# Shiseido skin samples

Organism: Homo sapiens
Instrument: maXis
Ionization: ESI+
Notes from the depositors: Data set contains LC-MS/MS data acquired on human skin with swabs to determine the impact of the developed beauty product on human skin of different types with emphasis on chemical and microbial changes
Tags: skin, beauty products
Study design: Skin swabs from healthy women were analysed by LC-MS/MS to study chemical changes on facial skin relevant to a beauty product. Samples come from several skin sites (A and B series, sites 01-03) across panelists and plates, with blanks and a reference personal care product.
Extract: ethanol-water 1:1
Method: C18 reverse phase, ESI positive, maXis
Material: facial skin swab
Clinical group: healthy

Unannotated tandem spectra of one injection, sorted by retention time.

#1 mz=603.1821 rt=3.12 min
600.3065 999
601.2975 638
467.0040 242
418.7327 195
175.1583 189
413.2889 187
477.7791 168
563.1494 165
307.0669 163
263.0807 157
445.3406 155
566.7679 153
599.3397 151
548.2998 150

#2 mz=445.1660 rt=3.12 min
389.3951 999
177.0678 983
245.0949 917
434.9782 917
348.8940 900
406.3973 867
430.1580 801
296.0599 768
409.1540 718
330.8418 710
215.1255 685
443.2949 685
253.1454 677
443.1001 677

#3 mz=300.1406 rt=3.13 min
251.0785 999
277.0981 830
278.1331 823
234.1102 582
190.0872 571
233.0644 545
103.0766 527
195.1109 523
189.0422 461
166.0915 454
155.1006 417
291.1046 402
221.1449 388
256.1162 377

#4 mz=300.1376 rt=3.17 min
103.0457 999
259.9758 804
263.9026 759
272.9209 657
281.0417 574
282.9246 500
237.0253 481
291.0802 241
240.2421 185

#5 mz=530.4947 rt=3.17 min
498.4939 999
507.5202 802
261.1704 585
385.4706 535
276.8742 472
184.9730 422
262.9149 401
325.0385 397
394.8223 385
395.4790 343
512.9255 343
325.9422 339
251.0680 334
229.9342 330

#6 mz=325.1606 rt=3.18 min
189.0430 999
255.0748 910
248.0581 772
237.0607 691
309.1330 625
207.0199 577
226.0924 536
240.0628 536
177.1102 463
323.1627 447
301.0739 422
233.0642 349
188.0978 325
225.0661 309

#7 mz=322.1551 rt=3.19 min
103.0737 999
233.0692 486
301.1557 447
251.0790 385
300.1532 380
189.0424 290
314.1788 290
177.1111 270
278.0965 231
207.0494 203
147.1028 177
223.8916 174
227.1033 170
217.1235 155

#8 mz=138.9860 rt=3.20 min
84.9599 999
102.9681 769
120.9787 189
118.0072 131
120.0200 130
121.0779 66

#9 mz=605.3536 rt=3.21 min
147.1017 999
133.0846 894
103.0726 754
177.1113 597
89.0547 361
265.1653 276
221.1361 251
561.3350 234
371.2211 187
178.1129 179
374.2736 157
397.2486 154
279.1795 150
352.8377 137

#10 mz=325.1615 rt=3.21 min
244.0401 999
189.0468 983
207.0472 884
282.8930 876
176.9379 729
211.0234 647
290.8954 622
302.9057 614
111.1179 606
244.8061 606
296.8705 540
273.1662 524
219.0753 500
323.1887 360

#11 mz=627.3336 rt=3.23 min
123.0423 999
538.2645 926
550.7853 926
376.8945 878
624.0356 870
519.2736 838
349.8211 789
563.5116 757
562.7429 749
236.1523 733
531.9288 652
373.1512 636
533.0268 628
250.8612 612

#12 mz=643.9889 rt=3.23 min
641.3359 999
642.3402 219
590.7605 217
331.8106 199
397.4492 171
545.0029 166
600.7444 160
463.3075 158
103.0852 142
607.3773 140
482.7273 132
461.0152 130
230.9256 125
596.2418 125

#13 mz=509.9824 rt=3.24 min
507.4928 999
498.4957 655
507.9922 397
221.1442 385
246.9508 382
468.9417 372
150.0685 363
500.4812 320
310.9889 310
351.8922 292
451.8864 279
460.4929 267
420.4785 261
193.0850 251

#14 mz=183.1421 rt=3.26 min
156.1359 999
159.9682 295
156.9753 129
141.9622 105
83.0491 87
100.0756 85
166.9894 72
180.9393 66
100.0956 64
180.0214 62
167.1056 61
175.0744 46

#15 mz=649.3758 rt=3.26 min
103.0753 999
177.1119 959
147.1024 946
133.0871 815
89.0589 632
283.1744 354
309.1879 319
327.2016 266
131.0707 224
134.0892 223
265.1630 218
175.0918 172
221.1319 150
371.2343 144

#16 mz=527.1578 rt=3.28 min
181.0487 999
185.0804 274
343.1011 158
199.0597 154
182.0525 138
325.0885 72

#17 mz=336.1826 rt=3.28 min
103.0744 999
133.0845 629
162.1035 327
173.0978 286
177.1062 281
292.1318 264
290.9048 230
334.2847 206
149.0737 204
283.1811 180
177.1329 174
89.0719 170
277.1591 170
295.0546 168

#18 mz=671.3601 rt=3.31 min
491.9684 999
332.6647 800
405.1605 780
606.5315 732
393.0621 718
97.0289 705
598.2585 691
497.2943 684
227.1513 636
608.0953 629
463.5048 622
477.3694 616
408.0206 609
519.1439 609

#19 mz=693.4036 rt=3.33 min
133.0850 999
147.1002 879
103.0780 524
177.1116 434
89.0570 400
429.2646 397
283.1694 357
336.8792 336
191.1231 330
327.2069 325
265.1725 320
536.3184 280
557.7762 272
371.2264 261

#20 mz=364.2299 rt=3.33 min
133.0850 999
103.0753 969
364.2289 707
147.0976 563
243.1585 445
344.1712 401
277.1059 343
336.1874 341
355.7156 301
327.9001 299
173.0979 283
188.1022 271
233.0745 269
104.0781 267

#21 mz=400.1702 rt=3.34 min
377.1783 999
366.1858 466
277.0919 365
233.0693 350
366.6915 310
251.0825 194
333.1666 181
300.1015 171
378.3777 158
309.8618 151
364.9075 151
377.6902 130
318.8701 128
187.0254 127

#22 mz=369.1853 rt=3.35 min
366.6939 999
133.0832 495
367.2045 495
346.9016 425
210.1235 377
367.1690 365
131.0982 336
205.0455 336
263.8863 330
103.0732 320
195.0646 320
153.0952 292
169.0253 270
308.8308 263

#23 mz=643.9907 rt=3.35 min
530.6950 999
579.7778 847
641.3186 812
486.8332 794
255.8757 776
451.7423 767
491.2611 669
493.2536 651
250.1270 625
372.1215 625
327.0518 598
556.1228 598
161.0547 544
640.3872 535

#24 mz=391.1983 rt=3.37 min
388.7030 999
133.0849 717
389.2056 651
89.0581 431
103.0754 330
232.1262 324
195.1073 295
188.1031 290
380.7237 281
283.1702 255
177.1090 235
239.1419 232
147.1038 231
166.0881 205

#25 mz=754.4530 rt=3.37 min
737.4543 999
133.0861 621
103.0730 496
738.4657 342
147.1008 295
177.1115 241
739.4514 186
131.0689 161
175.0956 152
557.2983 136
441.2602 124
720.4645 120
394.1250 115
221.1380 113

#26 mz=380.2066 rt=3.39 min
103.0764 999
133.0862 793
177.1086 608
89.0606 382
283.1732 334
221.1353 291
178.1127 224
284.1782 215
148.1070 199
369.2379 188
257.1335 186
239.1489 178
195.1044 176
147.0984 167

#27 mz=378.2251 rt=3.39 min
133.0852 999
103.0754 827
177.1122 427
147.1052 393
89.0584 338
231.1280 287
104.0785 253
309.1943 243
235.1510 233
131.0687 208
195.1068 195
371.2364 195
350.0099 193
221.1416 164

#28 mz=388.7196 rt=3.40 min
103.0753 999
251.0798 914
89.0615 811
176.0771 713
218.0967 606
173.0941 553
104.0790 535
210.1120 513
133.0876 508
207.1245 504
370.8654 495
127.0504 486
336.8752 482
89.0766 473

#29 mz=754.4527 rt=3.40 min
738.4647 999
737.4567 947
191.1281 662
195.1170 611
602.1795 605
666.9463 599
103.0730 559
584.7916 559
595.1440 491
566.2584 479
698.6970 468
517.3184 445
674.7524 439
751.4257 439

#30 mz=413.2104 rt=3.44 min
103.0780 999
333.0665 760
133.0835 680
410.7225 627
411.2226 619
332.9949 597
317.1506 513
349.9311 441
135.0953 422
387.1833 422
395.2629 402
166.0944 387
260.1246 372
350.8646 372
